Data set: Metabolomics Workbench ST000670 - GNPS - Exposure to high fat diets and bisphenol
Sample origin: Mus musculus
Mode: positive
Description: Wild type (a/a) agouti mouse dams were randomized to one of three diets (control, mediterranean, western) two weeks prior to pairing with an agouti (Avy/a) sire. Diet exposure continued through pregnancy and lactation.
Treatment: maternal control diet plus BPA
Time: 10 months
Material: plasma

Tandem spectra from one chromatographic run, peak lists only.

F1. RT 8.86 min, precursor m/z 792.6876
|ProductMz|Intensity|
|:-:|:-:|
|88.1125|24|
|184.0728|18|
|185.0768|2|
|310.3112|14|
|311.3189|1|
|369.3448|1|
|385.2745|9|
|493.3915|2|
|616.1852|2|
|617.1829|1|
|649.6318|5|
|649.6564|2|
|651.5381|1|
|734.5844|2|
|750.5661|3|
|750.6317|2|
|763.5396|2|
|763.6124|31|
|790.0789|2|
|790.5492|3|
|790.6350|100|
|790.7213|2|
|792.6828|29|

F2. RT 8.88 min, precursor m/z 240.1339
|ProductMz|Intensity|
|:-:|:-:|
|55.0570|3|
|85.0399|34|
|127.0863|79|
|149.0217|25|
|153.0728|6|
|154.0881|2|
|155.1147|2|
|156.0531|2|
|194.0331|4|
|198.0923|7|
|198.9911|4|
|209.0867|7|
|240.1342|100|

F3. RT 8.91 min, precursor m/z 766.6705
|ProductMz|Intensity|
|:-:|:-:|
|59.0626|2|
|88.1120|5|
|102.1285|1|
|184.0726|6|
|282.2785|3|
|333.2021|17|
|369.3512|9|
|580.5405|1|
|581.5400|13|
|594.3879|1|
|603.5206|2|
|632.6457|1|
|696.4256|2|
|696.5413|4|
|696.5851|4|
|696.6640|2|
|696.7024|3|
|696.7255|1|
|701.4667|5|
|701.5507|100|
|701.6219|4|
|701.6984|2|
|705.5283|2|
|706.4968|7|
|706.5403|2|
|748.5226|2|
|749.4940|1|
|766.6663|40|

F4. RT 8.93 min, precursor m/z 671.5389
|ProductMz|Intensity|
|:-:|:-:|
|252.2687|7|
|264.2690|77|
|282.2791|11|
|285.1833|1|
|303.1933|2|
|368.3894|2|
|602.6243|3|
|614.6262|12|
|632.6342|100|
|647.5612|2|
|650.6456|13|
|671.5399|37|

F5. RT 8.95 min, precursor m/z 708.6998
|ProductMz|Intensity|
|:-:|:-:|
|59.0623|20|
|264.2689|1|
|282.2789|1|
|383.3123|1|
|385.3463|1|
|409.3310|1|
|411.3469|1|
|577.5253|1|
|607.3981|1|
|632.6357|4|
|650.6370|1|
|663.4551|1|
|664.6603|6|
|665.4704|1|
|672.6273|16|
|682.5961|2|
|682.6714|9|
|690.6766|1|
|706.4246|1|
|708.6981|100|

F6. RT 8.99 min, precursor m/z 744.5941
|ProductMz|Intensity|
|:-:|:-:|
|135.1177|3|
|163.1471|3|
|184.0715|12|
|189.1686|3|
|197.0795|28|
|203.1759|4|
|215.1783|3|
|308.2917|3|
|310.3100|6|
|313.2744|6|
|337.2770|5|
|339.2886|37|
|353.2461|3|
|367.3251|7|
|369.3526|24|
|509.3667|4|
|591.5707|100|
|603.5388|5|
|609.5798|37|
|616.1807|8|
|626.6108|12|
|635.6536|5|
|699.6539|13|
|703.5993|4|
|709.5822|4|
|727.5702|16|
|727.6422|5|
|744.5930|96|

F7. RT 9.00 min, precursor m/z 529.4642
|ProductMz|Intensity|
|:-:|:-:|
|149.0617|11|
|161.0943|2|
|161.1445|2|
|163.1078|4|
|163.1276|4|
|203.1027|1|
|219.1753|20|
|233.1896|5|
|235.1716|19|
|259.1668|3|
|529.4626|100|

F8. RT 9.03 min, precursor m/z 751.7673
|ProductMz|Intensity|
|:-:|:-:|
|88.1129|6|
|102.1284|5|
|264.2676|5|
|355.1856|1|
|398.3892|4|
|450.3239|3|
|579.5355|5|
|594.3740|2|
|631.5611|7|
|632.5214|1|
|632.5677|12|
|632.6344|25|
|694.3517|2|
|702.5838|1|
|709.3796|7|
|710.3845|100|
|711.3802|29|
|720.5197|21|
|720.6061|2|
|720.6191|2|
|737.4697|1|
|737.5081|2|
|737.5427|1|
|737.5687|7|
|737.6216|22|
|737.6858|3|
|737.7543|36|
|751.7706|30|

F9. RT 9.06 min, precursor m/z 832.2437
|ProductMz|Intensity|
|:-:|:-:|
|167.0547|1|
|184.0725|9|
|185.0764|1|
|221.0829|1|
|225.0426|1|
|239.0945|4|
|281.0508|1|
|285.0085|1|
|295.1045|1|
|299.0611|8|
|355.0703|24|
|359.0282|3|
|373.0830|2|
|415.0362|2|
|418.9936|1|
|429.0891|3|
|489.0597|1|
|503.1089|4|
|577.1295|2|
|599.5043|1|
|647.4884|1|
|649.5146|4|
|773.5153|5|
|815.2175|1|
|829.5627|1|
|830.5707|7|
|830.7015|41|
|832.2432|100|

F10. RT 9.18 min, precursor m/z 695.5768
|ProductMz|Intensity|
|:-:|:-:|
|147.1166|2|
|161.1321|2|
|175.1457|1|
|203.1787|1|
|233.2229|1|
|247.2440|2|
|253.2538|1|
|259.2381|1|
|309.2429|1|
|327.2324|4|
|327.2893|1|
|369.3521|33|
|407.2677|1|
|408.2619|1|
|578.6823|1|
|579.5327|3|
|580.5386|100|
|581.4301|1|
|695.5755|72|

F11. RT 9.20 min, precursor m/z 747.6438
|ProductMz|Intensity|
|:-:|:-:|
|59.0620|13|
|102.1274|1|
|184.0721|5|
|258.2240|1|
|310.3142|1|
|339.2864|1|
|340.2920|1|
|369.3531|3|
|370.3523|3|
|371.3554|2|
|383.3303|2|
|413.2655|1|
|428.3608|1|
|445.3730|1|
|580.5262|1|
|687.5208|1|
|695.5565|1|
|697.5798|1|
|712.6183|1|
|712.6456|1|
|715.5073|1|
|732.4471|1|
|732.4620|1|
|732.5509|12|
|732.6020|6|
|732.6392|3|
|732.6983|17|
|747.6406|100|

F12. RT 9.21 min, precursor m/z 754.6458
|ProductMz|Intensity|
|:-:|:-:|
|88.1130|6|
|137.0593|5|
|149.1332|3|
|163.1507|2|
|177.0921|2|
|177.1642|2|
|184.0712|3|
|191.1870|2|
|217.1322|2|
|245.1550|2|
|313.2888|1|
|425.3334|2|
|571.4980|2|
|613.5493|4|
|613.5801|2|
|639.5729|3|
|712.6260|3|
|713.3886|1|
|719.6022|2|
|732.5475|2|
|732.6179|1|
|737.6206|6|
|747.4935|4|
|747.5370|4|
|747.6396|100|
|747.7249|3|
|747.7667|2|
|754.6519|66|

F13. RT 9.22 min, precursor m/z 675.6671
|ProductMz|Intensity|
|:-:|:-:|
|360.3539|81|
|616.1791|2|
|640.6318|100|
|658.6388|3|
|675.6694|23|

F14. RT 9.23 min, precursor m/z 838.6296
|ProductMz|Intensity|
|:-:|:-:|
|184.0726|16|
|369.3495|12|
|370.3588|5|
|419.2423|4|
|437.2525|4|
|551.4988|2|
|612.9150|2|
|617.1783|3|
|680.6299|5|
|680.6517|2|
|711.5618|5|
|715.6676|2|
|716.6207|3|
|717.6241|4|
|734.5560|5|
|734.6308|5|
|734.6533|8|
|735.5742|79|
|735.6469|34|
|761.5058|6|
|771.5900|9|
|771.6483|11|
|772.0919|13|
|773.5429|8|
|778.5894|38|
|791.5548|7|
|809.5750|3|
|838.6248|100|

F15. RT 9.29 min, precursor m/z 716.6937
|ProductMz|Intensity|
|:-:|:-:|
|59.0623|23|
|325.2150|2|
|343.2254|6|
|369.3504|1|
|703.7012|5|
|711.5676|100|
|716.6946|58|

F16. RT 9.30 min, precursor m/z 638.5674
|ProductMz|Intensity|
|:-:|:-:|
|339.2793|39|
|509.1825|12|
|620.5964|80|
|621.3083|100|

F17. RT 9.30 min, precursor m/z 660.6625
|ProductMz|Intensity|
|:-:|:-:|
|264.2683|3|
|281.2834|1|
|282.2784|1|
|292.2990|5|
|360.3536|7|
|361.3542|7|
|362.3555|7|
|370.3516|2|
|620.5993|4|
|621.2974|7|
|621.3525|2|
|638.6163|16|
|638.6529|2|
|638.6714|6|
|639.6227|1|
|640.6672|2|
|642.6373|100|
|643.8971|2|
|660.6669|15|

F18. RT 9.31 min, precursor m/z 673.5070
|ProductMz|Intensity|
|:-:|:-:|
|292.3026|2|
|304.2407|2|
|313.2705|1|
|358.3391|7|
|358.3527|4|
|360.3610|4|
|361.3508|12|
|362.3971|4|
|369.3539|7|
|370.3572|10|
|371.3589|8|
|603.5864|3|
|620.6263|4|
|621.3192|5|
|621.3649|1|
|638.3294|6|
|638.6183|47|
|638.6564|1|
|640.2707|2|
|640.6301|7|
|641.6482|8|
|642.6385|100|
|660.3808|5|
|660.6061|6|
|660.6697|12|

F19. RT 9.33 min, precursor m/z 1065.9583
|ProductMz|Intensity|
|:-:|:-:|
|149.0230|14|
|167.0338|3|
|261.1485|2|
|277.2173|3|
|279.1591|6|
|310.3098|2|
|360.3537|4|
|391.2853|100|
|392.2877|2|
|408.3159|1|
|575.5082|2|
|597.4899|2|
|599.5045|6|
|601.5184|10|
|613.4836|16|
|615.5010|20|
|639.6199|1|
|640.6296|64|
|641.5884|2|
|658.6460|3|
|675.6657|24|
|855.7466|2|
|877.7320|5|
|890.7859|1|
|895.7403|27|
|912.7675|31|
|1048.8721|2|
|1065.9449|17|

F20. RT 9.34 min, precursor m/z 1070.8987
|ProductMz|Intensity|
|:-:|:-:|
|149.0234|3|
|167.0336|1|
|184.0733|2|
|279.1587|2|
|360.3532|2|
|391.2849|24|
|413.2667|100|
|414.2679|3|
|615.5042|1|
|640.6291|31|
|641.5831|1|
|663.4491|2|
|675.6667|6|
|679.6188|1|
|680.6221|92|
|681.6216|3|
|895.7298|2|
|912.7499|2|
|1065.8374|4|
|1065.9465|5|
|1070.8958|87|

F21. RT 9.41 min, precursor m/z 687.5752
|ProductMz|Intensity|
|:-:|:-:|
|135.1165|2|
|147.1166|2|
|161.1318|3|
|175.1476|2|
|203.1785|1|
|215.1784|1|
|243.2102|2|
|257.2240|1|
|259.2435|1|
|287.2717|1|
|301.2149|3|
|319.2272|20|
|339.2904|1|
|369.3521|73|
|495.2637|1|
|551.3292|1|
|607.3928|1|
|640.6325|2|
|645.6185|4|
|663.4562|4|
|663.6279|2|
|680.6232|100|
|687.5708|41|

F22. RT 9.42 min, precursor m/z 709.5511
|ProductMz|Intensity|
|:-:|:-:|
|147.1157|1|
|161.1296|1|
|215.1830|1|
|243.2104|1|
|257.2285|1|
|259.2454|1|
|287.2735|1|
|301.2166|1|
|319.2271|5|
|338.3448|1|
|341.2099|15|
|369.3517|24|
|370.3536|1|
|372.3839|1|
|663.4612|1|
|664.4777|1|
|674.6046|1|
|680.6239|9|
|687.5703|18|
|687.6733|2|
|707.2774|1|
|707.3413|1|
|709.5544|100|

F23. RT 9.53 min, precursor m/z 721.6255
|ProductMz|Intensity|
|:-:|:-:|
|59.0630|13|
|277.2220|6|
|295.2278|5|
|343.2261|5|
|344.2290|3|
|369.3479|29|
|370.3487|3|
|381.3498|4|
|382.3524|4|
|411.3497|9|
|413.2747|5|
|415.3937|5|
|430.3664|5|
|439.3777|42|
|451.2211|3|
|467.4117|24|
|495.2676|6|
|495.4435|32|
|523.4734|18|
|551.4986|13|
|579.5372|5|
|616.1756|17|
|616.2058|5|
|663.5539|5|
|663.5687|12|
|712.5691|48|
|712.6456|93|
|721.6229|100|

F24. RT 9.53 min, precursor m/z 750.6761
|ProductMz|Intensity|
|:-:|:-:|
|88.1131|25|
|369.3539|5|
|391.2885|2|
|411.3416|2|
|439.3756|14|
|451.2169|3|
|467.4032|3|
|477.3896|4|
|495.2563|2|
|495.4392|9|
|523.4727|4|
|549.4817|2|
|551.5087|8|
|580.5387|4|
|616.1837|7|
|616.4749|2|
|663.4612|2|
|663.5728|2|
|676.2350|2|
|712.5755|19|
|712.6490|30|
|721.4711|22|
|721.5058|4|
|721.5398|5|
|721.6240|61|
|722.9592|2|
|748.1202|2|
|750.6710|100|

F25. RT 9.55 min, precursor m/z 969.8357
|ProductMz|Intensity|
|:-:|:-:|
|184.0723|21|
|573.4829|1|
|599.5038|3|
|601.5181|10|
|603.5350|7|
|604.5394|1|
|605.5421|2|
|606.5421|1|
|618.5149|1|
|619.5217|1|
|621.5411|1|
|629.5463|1|
|685.5687|3|
|713.5962|1|
|817.6103|1|
|833.5885|1|
|840.6849|9|
|865.7709|1|
|883.7743|15|
|901.7795|2|
|918.5860|1|
|918.7303|12|
|918.8091|21|
|919.7379|3|
|934.8010|2|
|951.8007|1|
|952.8134|1|
|969.8356|100|

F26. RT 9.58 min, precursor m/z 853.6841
|ProductMz|Intensity|
|:-:|:-:|
|59.0624|18|
|184.0736|9|
|203.1475|2|
|517.4342|2|
|539.4160|4|
|541.4232|3|
|565.4368|2|
|573.4903|5|
|599.5108|6|
|601.5193|19|
|623.5198|2|
|758.5782|7|
|761.4985|3|
|768.6627|2|
|773.5543|2|
|779.5042|2|
|780.5287|3|
|795.6442|2|
|806.1569|4|
|806.5716|32|
|820.7560|3|
|821.6539|7|
|821.6747|2|
|838.5042|3|
|838.5680|3|
|838.6312|26|
|838.6932|56|
|853.6839|100|

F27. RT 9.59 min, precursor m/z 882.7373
|ProductMz|Intensity|
|:-:|:-:|
|59.0619|2|
|88.1123|10|
|184.0729|6|
|539.4193|2|
|571.4828|2|
|573.4766|1|
|573.4985|2|
|575.4976|2|
|599.5004|5|
|601.5148|13|
|758.5777|7|
|768.6721|1|
|773.5355|2|
|778.6037|2|
|779.5326|4|
|806.5675|18|
|821.6636|8|
|838.5499|2|
|838.6321|16|
|838.6899|35|
|847.7752|2|
|853.4996|3|
|853.5790|2|
|853.6832|96|
|853.7702|1|
|853.8190|1|
|865.6947|3|
|882.7349|100|

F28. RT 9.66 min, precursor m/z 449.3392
|ProductMz|Intensity|
|:-:|:-:|
|59.0616|85|
|102.1249|1|
|149.0220|73|
|165.0891|2|
|167.0325|3|
|191.0679|6|
|193.0800|8|
|203.1269|9|
|204.1305|11|
|209.0733|6|
|245.1889|4|
|279.1556|20|
|314.9985|5|
|391.2830|100|
|391.3273|11|
|417.3707|12|
|427.3524|11|
|445.1165|8|
|445.2350|17|
|445.3687|77|
|445.3896|6|

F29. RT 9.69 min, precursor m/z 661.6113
|ProductMz|Intensity|
|:-:|:-:|
|293.2174|3|
|661.6097|100|

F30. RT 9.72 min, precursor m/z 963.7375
|ProductMz|Intensity|
|:-:|:-:|
|291.2314|7|
|337.2752|2|
|339.2891|2|
|491.3780|1|
|545.4626|3|
|569.4565|12|
|573.4872|2|
|575.5046|8|
|577.5190|19|
|591.4996|18|
|593.4584|3|
|593.5081|4|
|599.5035|8|
|600.5091|3|
|601.5209|5|
|602.5228|5|
|603.5349|2|
|617.5156|23|
|623.5060|10|
|625.5178|2|
|641.5220|2|
|642.5219|2|
|655.4957|8|
|855.7443|5|
|873.7000|7|
|873.7523|8|
|890.7245|100|
|946.7799|1|
